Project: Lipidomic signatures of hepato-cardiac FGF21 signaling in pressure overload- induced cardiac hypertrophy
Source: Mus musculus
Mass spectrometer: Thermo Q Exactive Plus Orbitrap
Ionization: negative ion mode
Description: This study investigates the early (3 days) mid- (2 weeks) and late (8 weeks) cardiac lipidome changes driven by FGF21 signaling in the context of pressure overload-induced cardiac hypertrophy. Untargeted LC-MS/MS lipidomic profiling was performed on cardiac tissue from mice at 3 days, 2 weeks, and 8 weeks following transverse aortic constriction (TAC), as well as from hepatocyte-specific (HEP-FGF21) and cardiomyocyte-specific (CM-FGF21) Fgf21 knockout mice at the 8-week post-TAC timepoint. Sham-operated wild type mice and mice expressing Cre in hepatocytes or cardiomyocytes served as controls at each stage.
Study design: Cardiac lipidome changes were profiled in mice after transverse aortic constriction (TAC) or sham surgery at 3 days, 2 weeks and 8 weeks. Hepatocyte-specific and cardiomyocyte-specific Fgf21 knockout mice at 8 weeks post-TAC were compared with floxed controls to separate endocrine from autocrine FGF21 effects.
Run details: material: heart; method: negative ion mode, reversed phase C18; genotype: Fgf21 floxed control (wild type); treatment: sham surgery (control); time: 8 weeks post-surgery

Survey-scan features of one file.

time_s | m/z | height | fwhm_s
1161 | 230.988 | 5.8e4 | 20
1162 | 178.858 | 7.2e4 | 14
1166 | 155.886 | 3.9e5 | 27
1166 | 178.858 | 1.0e5 | 3
1167 | 189.888 | 4.0e5 | 11
1167 | 216.879 | 2.9e5 | 9
1167 | 224.880 | 2.3e5 | 34
1169 | 176.858 | 6.2e4 | 7
1172 | 178.858 | 1.1e5 | 7
1174 | 161.888 | 7.5e4 | 20
1177 | 193.926 | 1.5e5 | 48
1177 | 210.848 | 7.5e4 | 6
1178 | 189.888 | 3.8e5 | 11
1178 | 158.885 | 3.8e5 | 5
1178 | 186.887 | 3.8e5 | 14
1178 | 158.081 | 2.6e5 | 6
1178 | 832.609 | 8.8e4 | 4
1180 | 159.884 | 3.7e5 | 3
1182 | 158.081 | 2.9e5 | 18
1184 | 176.858 | 6.1e4 | 3
1184 | 155.886 | 3.3e5 | 8
1189 | 176.858 | 8.1e4 | 6
1189 | 186.887 | 3.4e5 | 8
1194 | 155.886 | 3.1e5 | 7
1194 | 160.886 | 1.9e5 | 3
1195 | 218.877 | 1.9e5 | 16
1195 | 217.878 | 1.3e5 | 15
